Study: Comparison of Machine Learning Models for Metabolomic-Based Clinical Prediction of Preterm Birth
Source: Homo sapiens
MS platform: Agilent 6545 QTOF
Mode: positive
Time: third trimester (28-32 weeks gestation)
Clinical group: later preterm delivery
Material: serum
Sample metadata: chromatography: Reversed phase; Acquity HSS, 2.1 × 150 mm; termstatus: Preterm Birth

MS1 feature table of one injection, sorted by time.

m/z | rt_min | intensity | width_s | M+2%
219.054 | 3.15 | 1.4e3 | 5 | -
183.064 | 3.15 | 6.8e2 | 7 | -
194.117 | 3.15 | 4.1e2 | 20 | -
332.206 | 3.16 | 3.7e2 | 3 | -
245.099 | 3.16 | 3.6e2 | 5 | -
173.031 | 3.16 | 2.9e2 | 3 | -
227.139 | 3.17 | 1.3e3 | 4 | -
258.206 | 3.18 | 1.2e3 | 4 | -
213.073 | 3.18 | 9.3e2 | 5 | -
185.128 | 3.19 | 5.7e2 | 4 | -
195.110 | 3.19 | 4.8e2 | 4 | -
193.083 | 3.19 | 3.2e2 | 2 | -
122.097 | 3.19 | 3.4e2 | 5 | -
146.118 | 3.20 | 5.0e2 | 3 | -
287.108 | 3.22 | 2.7e2 | 4 | -
100.112 | 3.22 | 3.3e2 | 4 | -
130.007 | 3.22 | 2.8e2 | 3 | -
208.095 | 3.23 | 6.5e2 | 11 | -
319.161 | 3.23 | 5.2e2 | 19 | -
165.053 | 3.23 | 4.5e2 | 3 | -
91.007 | 3.23 | 2.9e2 | 4 | -
214.143 | 3.24 | 4.3e2 | 2 | -
261.122 | 3.24 | 6.7e2 | 6 | -
143.071 | 3.24 | 4.6e2 | 3 | -
323.156 | 3.24 | 3.8e2 | 10 | -
215.089 | 3.25 | 7.3e2 | 4 | -
140.143 | 3.25 | 1.4e3 | 4 | -
140.106 | 3.25 | 1.0e3 | 3 | -
276.143 | 3.26 | 6.0e2 | 5 | -
237.083 | 3.26 | 3.9e2 | 2 | -
283.165 | 3.26 | 3.0e2 | 4 | -
303.141 | 3.27 | 5.4e2 | 7 | -
257.099 | 3.27 | 9.4e2 | 4 | -
220.146 | 3.27 | 4.4e2 | 4 | -
404.214 | 3.27 | 3.3e2 | 2 | -
305.146 | 3.28 | 1.4e3 | 11 | -
185.114 | 3.28 | 6.7e2 | 4 | -
250.105 | 3.28 | 5.3e2 | 4 | -
173.031 | 3.28 | 3.4e2 | 4 | -
88.952 | 3.29 | 2.5e2 | 2 | -
243.120 | 3.30 | 3.0e2 | 3 | -
209.078 | 3.30 | 8.5e2 | 4 | -
194.079 | 3.30 | 3.3e2 | 2 | -
164.920 | 3.30 | 3.2e2 | 3 | -
181.083 | 3.31 | 1.4e3 | 5 | -
191.093 | 3.31 | 7.4e2 | 4 | -
192.941 | 3.32 | 2.9e2 | 4 | -
195.113 | 3.33 | 3.3e2 | 2 | -
69.495 | 3.33 | 2.9e2 | 4 | -
225.073 | 3.34 | 6.8e2 | 6 | -
195.074 | 3.34 | 5.4e2 | 4 | -
199.058 | 3.34 | 4.6e2 | 7 | -
171.063 | 3.34 | 2.7e2 | 5 | -
243.083 | 3.34 | 1.2e3 | 5 | -
367.149 | 3.34 | 8.5e2 | 7 | -
182.079 | 3.34 | 5.8e2 | 4 | -
173.019 | 3.34 | 3.7e2 | 2 | -
183.063 | 3.35 | 1.3e3 | 4 | -
139.073 | 3.35 | 3.4e2 | 2 | -
247.049 | 3.35 | 1.0e3 | 3 | -
268.116 | 3.35 | 6.6e2 | 13 | -
145.086 | 3.35 | 4.0e2 | 2 | -
171.099 | 3.36 | 5.9e2 | 3 | -
167.997 | 3.36 | 5.1e2 | 2 | -
151.036 | 3.36 | 2.7e2 | 2 | -
130.007 | 3.36 | 3.5e2 | 5 | -
277.116 | 3.36 | 3.2e2 | 4 | -
485.357 | 3.37 | 1.4e3 | 3 | -
184.096 | 3.37 | 4.7e2 | 3 | -
215.089 | 3.37 | 4.4e2 | 3 | -
163.034 | 3.38 | 7.7e2 | 3 | -
275.085 | 3.38 | 3.6e2 | 2 | -
367.182 | 3.38 | 4.1e2 | 8 | -
120.081 | 3.39 | 4.8e2 | 6 | -
321.141 | 3.39 | 6.2e2 | 3 | -
299.158 | 3.39 | 4.3e2 | 2 | -
178.084 | 3.40 | 1.3e3 | 7 | -
225.119 | 3.40 | 5.6e2 | 2 | -
293.146 | 3.40 | 1.0e3 | 5 | -
239.148 | 3.40 | 1.0e3 | 3 | -
139.052 | 3.40 | 6.7e2 | 4 | -
88.509 | 3.41 | 4.6e2 | 22 | -
91.007 | 3.41 | 3.5e2 | 11 | -
173.031 | 3.41 | 2.6e2 | 2 | -
323.100 | 3.41 | 4.8e2 | 2 | -
228.092 | 3.41 | 2.9e2 | 2 | -
219.054 | 3.42 | 8.3e2 | 4 | -
223.144 | 3.42 | 4.4e2 | 3 | -
144.102 | 3.43 | 3.9e2 | 2 | -
107.541 | 3.43 | 3.4e2 | 2 | -
173.019 | 3.43 | 7.8e2 | 3 | -
111.044 | 3.43 | 7.0e2 | 4 | -
87.028 | 3.43 | 5.0e2 | 2 | -
166.085 | 3.44 | 1.2e3 | 5 | -
239.145 | 3.44 | 4.7e2 | 2 | -
151.036 | 3.44 | 3.2e2 | 3 | -
167.003 | 3.45 | 6.6e2 | 2 | -
200.128 | 3.45 | 6.0e2 | 4 | -
115.054 | 3.45 | 3.2e2 | 2 | -
441.331 | 3.46 | 9.2e2 | 4 | -
203.054 | 3.46 | 8.1e2 | 2 | -
160.076 | 3.46 | 5.1e2 | 3 | -
117.103 | 3.46 | 5.1e2 | 3 | -
122.025 | 3.46 | 4.4e2 | 3 | -
379.182 | 3.46 | 4.2e2 | 1 | -
372.188 | 3.46 | 1.3e3 | 10 | -
130.065 | 3.46 | 1.1e3 | 4 | -
275.109 | 3.46 | 8.7e2 | 3 | -
143.072 | 3.46 | 7.6e2 | 3 | -
289.049 | 3.46 | 6.7e2 | 3 | -
215.089 | 3.46 | 3.8e2 | 4 | -
270.094 | 3.46 | 3.5e2 | 3 | -
91.054 | 3.46 | 2.8e2 | 2 | -
249.060 | 3.47 | 1.0e3 | 4 | -
390.199 | 3.47 | 4.6e2 | 4 | -
117.058 | 3.47 | 4.5e2 | 2 | -
171.063 | 3.47 | 4.0e2 | 2 | -
506.244 | 3.47 | 2.9e2 | 1 | -
301.124 | 3.48 | 9.4e2 | 4 | -
306.039 | 3.48 | 6.0e2 | 4 | -
142.065 | 3.48 | 5.8e2 | 3 | -
394.232 | 3.48 | 5.7e2 | 8 | -
238.107 | 3.48 | 3.5e2 | 2 | -
256.114 | 3.49 | 4.0e2 | 2 | -
200.090 | 3.49 | 3.8e2 | 3 | -
271.115 | 3.49 | 3.3e2 | 3 | -
66.004 | 3.49 | 3.3e2 | 6 | -
161.065 | 3.50 | 4.3e2 | 2 | -
269.099 | 3.50 | 3.6e2 | 3 | -
140.951 | 3.50 | 2.7e2 | 2 | -
321.150 | 3.50 | 2.3e2 | 4 | -
185.115 | 3.51 | 8.3e2 | 3 | -
114.092 | 3.51 | 6.7e2 | 5 | -
164.920 | 3.51 | 2.2e2 | 2 | -
172.052 | 3.52 | 4.3e2 | 2 | -
236.127 | 3.53 | 1.2e3 | 3 | -
193.083 | 3.53 | 8.9e2 | 5 | -
173.108 | 3.53 | 4.0e2 | 2 | -
184.003 | 3.53 | 3.6e2 | 29 | -
233.062 | 3.54 | 6.8e2 | 4 | -
189.124 | 3.54 | 6.4e2 | 2 | -
102.091 | 3.54 | 3.8e2 | 4 | -
177.050 | 3.54 | 3.5e2 | 2 | -
397.304 | 3.54 | 4.1e2 | 2 | -
194.935 | 3.54 | 3.3e2 | 3 | -
231.170 | 3.55 | 3.5e2 | 2 | -
197.128 | 3.55 | 3.6e2 | 3 | -
173.031 | 3.55 | 3.6e2 | 5 | -
271.115 | 3.56 | 6.6e2 | 4 | -
404.214 | 3.56 | 6.6e2 | 5 | -
167.068 | 3.56 | 5.9e2 | 4 | -
325.125 | 3.56 | 3.6e2 | 1 | -
210.044 | 3.56 | 5.7e2 | 4 | -
226.015 | 3.56 | 5.6e2 | 3 | -
445.240 | 3.56 | 3.2e2 | 3 | -
131.036 | 3.57 | 7.5e2 | 4 | -
319.162 | 3.57 | 6.6e2 | 5 | -
96.520 | 3.57 | 6.5e2 | 4 | -
305.096 | 3.57 | 5.2e2 | 3 | -
327.078 | 3.57 | 3.6e2 | 1 | -
122.096 | 3.57 | 3.2e2 | 6 | -
390.198 | 3.57 | 3.0e2 | 2 | -
261.123 | 3.57 | 1.4e3 | 2 | -
261.142 | 3.57 | 1.3e3 | 2 | -
150.044 | 3.57 | 6.9e2 | 3 | -
187.096 | 3.57 | 6.4e2 | 4 | -
261.064 | 3.57 | 4.5e2 | 4 | -
289.125 | 3.57 | 3.7e2 | 7 | -
113.060 | 3.58 | 1.4e3 | 4 | -
126.091 | 3.58 | 7.8e2 | 4 | -
432.209 | 3.58 | 7.4e2 | 5 | -
542.293 | 3.58 | 3.8e2 | 2 | -
418.228 | 3.58 | 3.8e2 | 4 | -
251.175 | 3.59 | 1.3e3 | 3 | -
209.128 | 3.59 | 1.2e3 | 3 | -
103.591 | 3.59 | 4.4e2 | 1 | -
97.991 | 3.59 | 4.1e2 | 3 | -
245.099 | 3.59 | 6.7e2 | 7 | -
275.136 | 3.59 | 4.6e2 | 9 | -
215.023 | 3.59 | 3.5e2 | 2 | -
148.111 | 3.59 | 2.9e2 | 2 | -
99.987 | 3.59 | 2.8e2 | 4 | -
184.169 | 3.60 | 7.4e2 | 4 | -
199.058 | 3.60 | 6.6e2 | 3 | -
168.100 | 3.60 | 5.9e2 | 4 | -
410.227 | 3.60 | 4.7e2 | 6 | -
225.073 | 3.60 | 7.3e2 | 3 | -
243.120 | 3.60 | 4.2e2 | 5 | -
132.102 | 3.61 | 7.8e2 | 5 | -
154.084 | 3.61 | 1.3e3 | 4 | -
221.078 | 3.61 | 8.6e2 | 8 | -
180.100 | 3.61 | 4.8e2 | 6 | -
182.083 | 3.61 | 4.6e2 | 4 | -
194.117 | 3.61 | 2.8e2 | 3 | -
239.089 | 3.62 | 1.1e3 | 4 | -
219.110 | 3.62 | 8.7e2 | 3 | -
158.118 | 3.62 | 4.6e2 | 5 | -
184.003 | 3.62 | 4.6e2 | 44 | -
259.152 | 3.62 | 4.0e2 | 2 | -
194.935 | 3.62 | 3.4e2 | 3 | -
223.093 | 3.62 | 2.4e2 | 4 | -
528.284 | 3.63 | 2.7e2 | 3 | -
112.028 | 3.64 | 5.0e2 | 4 | -
478.251 | 3.64 | 4.4e2 | 5 | -
66.004 | 3.64 | 3.9e2 | 10 | -
178.123 | 3.64 | 3.0e2 | 4 | -
189.123 | 3.65 | 5.7e2 | 3 | -
215.089 | 3.65 | 8.2e2 | 4 | -
161.058 | 3.65 | 3.1e2 | 1 | -
97.036 | 3.67 | 8.5e2 | 3 | -
198.083 | 3.67 | 7.0e2 | 3 | -
198.044 | 3.67 | 5.1e2 | 3 | -
249.157 | 3.67 | 4.7e2 | 2 | -
182.096 | 3.67 | 4.3e2 | 3 | -
102.092 | 3.67 | 9.8e2 | 7 | -
171.099 | 3.67 | 8.6e2 | 3 | -
413.215 | 3.67 | 3.7e2 | 4 | -
117.549 | 3.68 | 3.5e2 | 3 | -
234.110 | 3.69 | 5.4e2 | 3 | -
257.099 | 3.69 | 4.4e2 | 5 | -
144.081 | 3.69 | 3.8e2 | 7 | -
257.164 | 3.69 | 3.3e2 | 3 | -
207.063 | 3.69 | 3.3e2 | 5 | -
272.185 | 3.69 | 3.8e2 | 1 | -
478.251 | 3.69 | 2.8e2 | 7 | -
184.097 | 3.70 | 6.0e2 | 3 | -
943.988 | 3.70 | 3.6e2 | 24 | -
255.169 | 3.70 | 1.2e3 | 3 | -
344.157 | 3.70 | 7.8e2 | 3 | -
202.113 | 3.70 | 3.8e2 | 8 | -
172.097 | 3.70 | 3.7e2 | 2 | -
192.941 | 3.70 | 2.7e2 | 6 | -
161.063 | 3.71 | 3.4e2 | 3 | -
217.100 | 3.71 | 5.2e2 | 7 | -
287.160 | 3.72 | 3.5e2 | 6 | -
283.173 | 3.72 | 3.1e2 | 2 | -
131.049 | 3.72 | 1.4e3 | 3 | -
81.017 | 3.72 | 8.8e2 | 3 | -
297.093 | 3.72 | 3.5e2 | 3 | -
372.188 | 3.72 | 3.1e2 | 6 | -
200.164 | 3.73 | 1.3e3 | 4 | -
122.045 | 3.73 | 1.3e3 | 2 | -
110.536 | 3.73 | 6.8e2 | 2 | -
130.030 | 3.73 | 4.4e2 | 3 | -
242.033 | 3.73 | 4.3e2 | 2 | -
169.086 | 3.73 | 3.4e2 | 2 | -
225.043 | 3.73 | 1.3e3 | 3 | -
102.033 | 3.73 | 5.7e2 | 3 | -
249.157 | 3.75 | 3.8e2 | 4 | -
589.318 | 3.76 | 2.9e2 | 2 | -
303.140 | 3.76 | 6.7e2 | 8 | -
245.099 | 3.76 | 6.6e2 | 3 | -
159.113 | 3.76 | 5.0e2 | 4 | -
225.073 | 3.77 | 3.8e2 | 4 | -
330.178 | 3.77 | 6.0e2 | 3 | -
130.007 | 3.77 | 3.1e2 | 5 | -
140.107 | 3.78 | 7.3e2 | 3 | -
319.135 | 3.78 | 6.5e2 | 4 | -
207.063 | 3.78 | 3.0e2 | 2 | -
190.084 | 3.78 | 1.2e3 | 3 | -
343.030 | 3.79 | 1.2e3 | 3 | -
185.079 | 3.79 | 8.4e2 | 3 | -
194.935 | 3.79 | 3.1e2 | 3 | -
168.100 | 3.80 | 4.0e2 | 2 | -
267.119 | 3.80 | 4.0e2 | 4 | -
88.510 | 3.80 | 3.7e2 | 16 | -
388.183 | 3.80 | 3.7e2 | 3 | -
195.062 | 3.81 | 3.1e2 | 2 | -
205.084 | 3.81 | 1.3e3 | 3 | -
144.102 | 3.81 | 9.4e2 | 4 | -
125.107 | 3.81 | 8.8e2 | 3 | -
545.292 | 3.81 | 5.2e2 | 16 | -
193.083 | 3.81 | 4.8e2 | 5 | -
483.256 | 3.81 | 4.4e2 | 10 | -
133.539 | 3.81 | 3.2e2 | 4 | -
221.078 | 3.82 | 1.2e3 | 3 | -
315.147 | 3.82 | 3.1e2 | 2 | -
229.104 | 3.82 | 1.1e3 | 5 | -
430.230 | 3.82 | 1.0e3 | 9 | -
158.154 | 3.82 | 5.0e2 | 3 | -
174.058 | 3.82 | 3.4e2 | 2 | -
169.134 | 3.83 | 4.0e2 | 2 | -
197.128 | 3.83 | 3.4e2 | 3 | -
182.034 | 3.83 | 5.7e2 | 3 | -
295.128 | 3.83 | 3.7e2 | 2 | -
505.300 | 3.84 | 4.9e2 | 12 | -
589.319 | 3.84 | 2.8e2 | 6 | -
246.170 | 3.85 | 1.1e3 | 3 | -
243.120 | 3.85 | 1.1e3 | 8 | -
197.079 | 3.85 | 9.0e2 | 7 | -
269.126 | 3.85 | 5.0e2 | 4 | -
276.149 | 3.85 | 4.7e2 | 3 | -
160.052 | 3.85 | 4.2e2 | 3 | -
291.132 | 3.85 | 3.7e2 | 2 | -
361.172 | 3.85 | 3.6e2 | 1 | -
247.143 | 3.85 | 1.2e3 | 4 | -
160.169 | 3.85 | 4.4e2 | 2 | -
188.070 | 3.85 | 3.9e2 | 3 | -
97.968 | 3.86 | 3.9e2 | 17 | -
225.073 | 3.86 | 6.6e2 | 4 | -
171.100 | 3.86 | 3.4e2 | 2 | -
215.089 | 3.87 | 5.2e2 | 4 | -
294.132 | 3.87 | 3.7e2 | 3 | -
295.077 | 3.87 | 3.3e2 | 2 | -
180.100 | 3.88 | 5.1e2 | 12 | -
299.146 | 3.88 | 3.8e2 | 5 | -
224.164 | 3.88 | 3.9e2 | 4 | -
242.175 | 3.89 | 1.2e3 | 4 | -
138.091 | 3.89 | 4.8e2 | 4 | -
253.154 | 3.90 | 1.4e3 | 4 | -
250.084 | 3.90 | 3.7e2 | 4 | -
182.096 | 3.90 | 9.5e2 | 6 | -
193.047 | 3.90 | 7.7e2 | 5 | -
330.178 | 3.91 | 4.1e2 | 2 | -
171.064 | 3.91 | 4.0e2 | 3 | -
233.126 | 3.91 | 8.3e2 | 4 | -
144.983 | 3.91 | 4.0e2 | 34 | -
88.932 | 3.92 | 3.5e2 | 15 | -
144.102 | 3.92 | 1.2e3 | 4 | -
208.095 | 3.92 | 7.7e2 | 4 | -
125.107 | 3.93 | 6.0e2 | 3 | -
88.039 | 3.93 | 4.6e2 | 2 | -
338.193 | 3.93 | 3.6e2 | 2 | -
125.060 | 3.93 | 1.2e3 | 3 | -
374.204 | 3.93 | 7.5e2 | 4 | -
130.007 | 3.93 | 3.6e2 | 9 | -
122.097 | 3.94 | 9.3e2 | 9 | -
289.125 | 3.94 | 7.0e2 | 4 | -
225.159 | 3.94 | 6.7e2 | 3 | -
147.041 | 3.94 | 6.1e2 | 2 | -
521.296 | 3.94 | 2.9e2 | 6 | -
176.068 | 3.94 | 6.4e2 | 4 | -
194.935 | 3.94 | 2.4e2 | 3 | -
178.084 | 3.95 | 5.8e2 | 4 | -
194.117 | 3.95 | 4.7e2 | 6 | -
344.227 | 3.95 | 3.0e2 | 3 | -
182.115 | 3.96 | 3.5e2 | 2 | -
192.063 | 3.96 | 9.7e2 | 3 | -
202.047 | 3.96 | 5.6e2 | 4 | -
263.073 | 3.96 | 4.8e2 | 3 | -
255.169 | 3.96 | 4.0e2 | 2 | -
185.078 | 3.96 | 3.6e2 | 5 | -
170.082 | 3.97 | 3.2e2 | 2 | -
291.167 | 3.97 | 1.2e3 | 4 | -
275.141 | 3.98 | 5.8e2 | 2 | -
499.250 | 3.98 | 2.8e2 | 1 | -
144.081 | 3.98 | 1.2e3 | 4 | -
404.214 | 3.98 | 7.1e2 | 7 | -
183.100 | 3.98 | 6.8e2 | 6 | -
515.282 | 3.99 | 6.7e2 | 6 | -
183.063 | 3.99 | 4.6e2 | 3 | -
237.110 | 3.99 | 3.9e2 | 4 | -
189.014 | 3.99 | 3.8e2 | 3 | -
151.073 | 4.00 | 7.9e2 | 3 | -
388.219 | 4.00 | 5.8e2 | 3 | -
167.013 | 4.00 | 5.7e2 | 103 | -
589.319 | 4.00 | 4.2e2 | 6 | -
140.951 | 4.00 | 2.3e2 | 4 | -
179.068 | 4.01 | 7.8e2 | 4 | -
255.120 | 4.01 | 6.5e2 | 10 | -
386.203 | 4.01 | 5.6e2 | 8 | -
210.044 | 4.01 | 4.8e2 | 3 | -
483.255 | 4.01 | 3.1e2 | 5 | -
131.002 | 4.01 | 3.5e2 | 8 | -
158.048 | 4.01 | 3.4e2 | 3 | -
542.299 | 4.01 | 2.9e2 | 12 | -
215.023 | 4.02 | 4.9e2 | 4 | -
943.988 | 4.02 | 3.3e2 | 16 | -
390.247 | 4.02 | 7.8e2 | 3 | -
199.058 | 4.02 | 3.5e2 | 4 | -
253.104 | 4.02 | 3.3e2 | 3 | -
656.361 | 4.03 | 8.2e2 | 7 | -
192.099 | 4.03 | 4.2e2 | 10 | -
363.160 | 4.03 | 4.1e2 | 3 | -
700.387 | 4.03 | 3.9e2 | 5 | -
267.119 | 4.03 | 3.2e2 | 3 | -
180.100 | 4.04 | 5.4e2 | 9 | -
196.058 | 4.05 | 8.4e2 | 3 | -
167.068 | 4.05 | 6.6e2 | 3 | -
194.117 | 4.06 | 3.7e2 | 4 | -
190.084 | 4.06 | 3.3e2 | 2 | -
213.073 | 4.06 | 3.6e2 | 3 | -
100.076 | 4.07 | 8.3e2 | 10 | -
594.324 | 4.07 | 3.3e2 | 7 | -
264.157 | 4.07 | 3.2e2 | 1 | -
293.184 | 4.08 | 5.3e2 | 2 | -
224.164 | 4.08 | 3.1e2 | 2 | -
192.942 | 4.08 | 3.0e2 | 3 | -
541.298 | 4.08 | 9.1e2 | 18 | -
300.149 | 4.08 | 4.0e2 | 5 | -
225.073 | 4.08 | 3.9e2 | 5 | -
197.115 | 4.08 | 3.2e2 | 2 | -
115.040 | 4.09 | 5.0e2 | 4 | -
211.058 | 4.09 | 2.7e2 | 2 | -
185.078 | 4.09 | 1.4e3 | 9 | -
243.120 | 4.09 | 1.0e3 | 4 | -
275.080 | 4.09 | 5.0e2 | 6 | -
616.368 | 4.09 | 3.0e2 | 8 | -
66.005 | 4.10 | 3.7e2 | 4 | -
88.932 | 4.10 | 3.0e2 | 3 | -
